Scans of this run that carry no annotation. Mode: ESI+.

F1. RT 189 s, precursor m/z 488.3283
mass/charge | 161.134 | 255.209 | 271.204 | 273.221 | 274.227 | 383.292 | 412.321 | 430.330 | 431.331 | 472.338
RelativeIntensity | 123 | 221 | 186 | 539 | 116 | 308 | 295 | 999 | 195 | 163

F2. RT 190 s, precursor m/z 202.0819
mass/charge | 103.053 | 115.052 | 117.068 | 118.073 | 127.054 | 128.057 | 145.062 | 146.068 | 155.059 | 156.063
RelativeIntensity | 313 | 329 | 353 | 49 | 155 | 100 | 751 | 156 | 999 | 217

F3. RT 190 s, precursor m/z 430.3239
mass/charge | 112.073 | 161.131 | 271.207 | 412.321 | 413.323 | 414.334
RelativeIntensity | 124 | 68 | 73 | 999 | 299 | 141

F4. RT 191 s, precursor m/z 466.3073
mass/charge | 158.081 | 199.146 | 209.133 | 211.147 | 213.162 | 227.141 | 227.180 | 319.240 | 337.253 | 412.282
RelativeIntensity | 308 | 313 | 361 | 255 | 352 | 388 | 277 | 637 | 773 | 999

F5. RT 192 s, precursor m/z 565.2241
mass/charge | 121.063 | 147.044 | 171.045 | 237.092 | 247.075 | 263.072 | 265.084 | 266.089 | 291.064 | 402.169
RelativeIntensity | 129 | 84 | 111 | 124 | 391 | 106 | 999 | 168 | 402 | 82

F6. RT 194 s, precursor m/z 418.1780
mass/charge | 130.063 | 131.067 | 159.115 | 183.118 | 243.085 | 244.095 | 245.096 | 274.106 | 289.129 | 290.132
RelativeIntensity | 296 | 53 | 51 | 54 | 43 | 999 | 142 | 62 | 467 | 76

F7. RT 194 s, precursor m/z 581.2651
mass/charge | 217.161 | 219.126 | 271.090 | 329.145 | 422.246 | 428.193 | 539.267 | 540.268 | 578.398 | 579.404
RelativeIntensity | 546 | 367 | 384 | 324 | 830 | 347 | 999 | 682 | 731 | 480

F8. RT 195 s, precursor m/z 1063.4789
mass/charge | 145.047 | 163.056 | 295.103 | 325.112 | 331.225 | 427.285 | 445.294 | 446.297 | 447.299 | 607.349
RelativeIntensity | 91 | 88 | 104 | 97 | 126 | 87 | 999 | 263 | 49 | 80

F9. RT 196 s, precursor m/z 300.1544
mass/charge | 103.052 | 131.048 | 141.068 | 142.073 | 169.064 | 170.067 | 173.060 | 187.072 | 197.059 | 215.068
RelativeIntensity | 108 | 92 | 832 | 98 | 999 | 133 | 121 | 208 | 306 | 312

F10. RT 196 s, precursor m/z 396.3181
mass/charge | 98.095 | 126.123 | 147.118 | 159.114 | 160.119 | 164.141 | 175.114 | 267.125 | 337.179 | 339.232
RelativeIntensity | 999 | 275 | 341 | 249 | 249 | 595 | 247 | 258 | 295 | 267

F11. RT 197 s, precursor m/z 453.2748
mass/charge | 157.105 | 168.102 | 180.103 | 209.087 | 251.184 | 351.249 | 375.249 | 416.156 | 434.159 | 453.281
RelativeIntensity | 54 | 79 | 92 | 57 | 51 | 214 | 163 | 72 | 76 | 999

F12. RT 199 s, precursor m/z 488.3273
mass/charge | 161.131 | 271.206 | 272.210 | 381.278 | 382.279 | 410.305 | 411.308 | 428.315 | 429.318 | 470.328
RelativeIntensity | 255 | 703 | 151 | 336 | 103 | 386 | 124 | 999 | 325 | 108

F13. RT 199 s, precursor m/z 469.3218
mass/charge | 119.084 | 133.101 | 159.116 | 173.132 | 175.148 | 187.146 | 199.148 | 201.163 | 203.142 | 405.314
RelativeIntensity | 481 | 535 | 548 | 490 | 556 | 828 | 999 | 836 | 648 | 698

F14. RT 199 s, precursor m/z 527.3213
mass/charge | 121.083 | 173.040 | 190.092 | 193.084 | 203.105 | 223.089 | 265.107 | 267.113 | 302.179 | 525.299
RelativeIntensity | 699 | 678 | 685 | 671 | 999 | 706 | 748 | 664 | 811 | 685

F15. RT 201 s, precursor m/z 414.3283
mass/charge | 145.098 | 147.115 | 157.101 | 159.116 | 175.111 | 253.195 | 254.200 | 271.206 | 396.324 | 397.324
RelativeIntensity | 130 | 195 | 358 | 253 | 142 | 999 | 137 | 675 | 900 | 186

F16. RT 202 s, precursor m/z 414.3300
mass/charge | 133.099 | 147.116 | 157.099 | 159.116 | 175.111 | 253.195 | 271.206 | 396.324 | 397.329 | 414.336
RelativeIntensity | 62 | 70 | 95 | 69 | 67 | 262 | 150 | 209 | 61 | 999

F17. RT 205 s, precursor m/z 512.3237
mass/charge | 86.094 | 104.103 | 124.996 | 139.075 | 165.089 | 181.085 | 184.072 | 185.079 | 258.107 | 512.331
RelativeIntensity | 86 | 111 | 51 | 47 | 87 | 54 | 999 | 52 | 51 | 126

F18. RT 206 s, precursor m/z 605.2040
mass/charge | 315.047 | 406.090 | 479.120 | 480.129 | 481.135 | 482.131
RelativeIntensity | 187 | 92 | 94 | 999 | 288 | 62

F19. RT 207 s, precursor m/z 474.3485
mass/charge | 149.094 | 161.132 | 255.211 | 273.221 | 274.224 | 385.309 | 396.325 | 414.336 | 415.338 | 456.346
RelativeIntensity | 148 | 256 | 211 | 999 | 198 | 275 | 146 | 970 | 324 | 146

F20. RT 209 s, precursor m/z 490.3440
mass/charge | 161.131 | 255.210 | 273.221 | 274.224 | 383.293 | 412.320 | 413.323 | 430.331 | 431.334 | 472.342
RelativeIntensity | 83 | 343 | 500 | 92 | 317 | 324 | 93 | 999 | 293 | 160

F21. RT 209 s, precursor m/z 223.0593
mass/charge | 169.033 | 191.001 | 192.001 | 192.998 | 196.974 | 207.031 | 208.033 | 209.011 | 211.009 | 214.984
RelativeIntensity | 145 | 598 | 86 | 82 | 114 | 515 | 96 | 999 | 85 | 81

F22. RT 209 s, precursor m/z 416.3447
mass/charge | 126.126 | 147.115 | 161.131 | 162.134 | 255.210 | 256.214 | 273.221 | 274.225 | 398.341 | 399.344
RelativeIntensity | 115 | 176 | 920 | 135 | 655 | 177 | 999 | 174 | 860 | 243

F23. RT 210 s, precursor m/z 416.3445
mass/charge | 147.116 | 159.116 | 161.132 | 162.135 | 255.210 | 256.213 | 273.221 | 274.224 | 398.341 | 399.343
RelativeIntensity | 184 | 117 | 999 | 132 | 745 | 155 | 906 | 178 | 898 | 244

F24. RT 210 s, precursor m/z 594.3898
mass/charge | 84.078 | 93.067 | 107.083 | 109.100 | 144.101 | 304.139 | 305.141 | 306.154 | 307.163 | 594.399
RelativeIntensity | 101 | 117 | 165 | 116 | 331 | 486 | 101 | 999 | 156 | 422

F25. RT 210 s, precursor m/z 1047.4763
mass/charge | 155.068 | 163.055 | 295.091 | 315.230 | 411.291 | 429.297 | 430.303 | 477.285 | 591.351 | 592.360
RelativeIntensity | 81 | 84 | 73 | 103 | 124 | 999 | 328 | 60 | 295 | 88

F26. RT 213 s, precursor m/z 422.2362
mass/charge | 130.063 | 131.068 | 150.088 | 168.101 | 180.101 | 181.103 | 293.184
RelativeIntensity | 999 | 92 | 46 | 348 | 331 | 54 | 47

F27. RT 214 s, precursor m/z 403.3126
mass/charge | 105.069 | 143.085 | 145.102 | 147.116 | 173.137 | 213.164 | 255.208 | 385.310 | 400.357 | 401.359
RelativeIntensity | 65 | 57 | 57 | 91 | 67 | 105 | 64 | 101 | 759 | 999

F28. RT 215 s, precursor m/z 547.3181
mass/charge | 255.149 | 256.153 | 422.243 | 423.247 | 547.326
RelativeIntensity | 400 | 65 | 999 | 274 | 145

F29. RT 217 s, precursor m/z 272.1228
mass/charge | 91.050 | 98.061 | 115.051 | 135.043 | 143.048 | 159.043 | 171.044 | 173.058 | 201.053 | 202.057
RelativeIntensity | 76 | 130 | 248 | 312 | 342 | 139 | 320 | 189 | 999 | 78

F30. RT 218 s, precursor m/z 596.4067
mass/charge | 84.079 | 95.086 | 109.102 | 137.131 | 144.101 | 149.133 | 180.101 | 304.138 | 306.154 | 307.160
RelativeIntensity | 168 | 86 | 87 | 85 | 204 | 99 | 112 | 344 | 999 | 81

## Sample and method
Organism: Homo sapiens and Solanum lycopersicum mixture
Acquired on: maXis
Serum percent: 20
Extract: 70/30 methanol/water, SPE Oasis HLB
Material: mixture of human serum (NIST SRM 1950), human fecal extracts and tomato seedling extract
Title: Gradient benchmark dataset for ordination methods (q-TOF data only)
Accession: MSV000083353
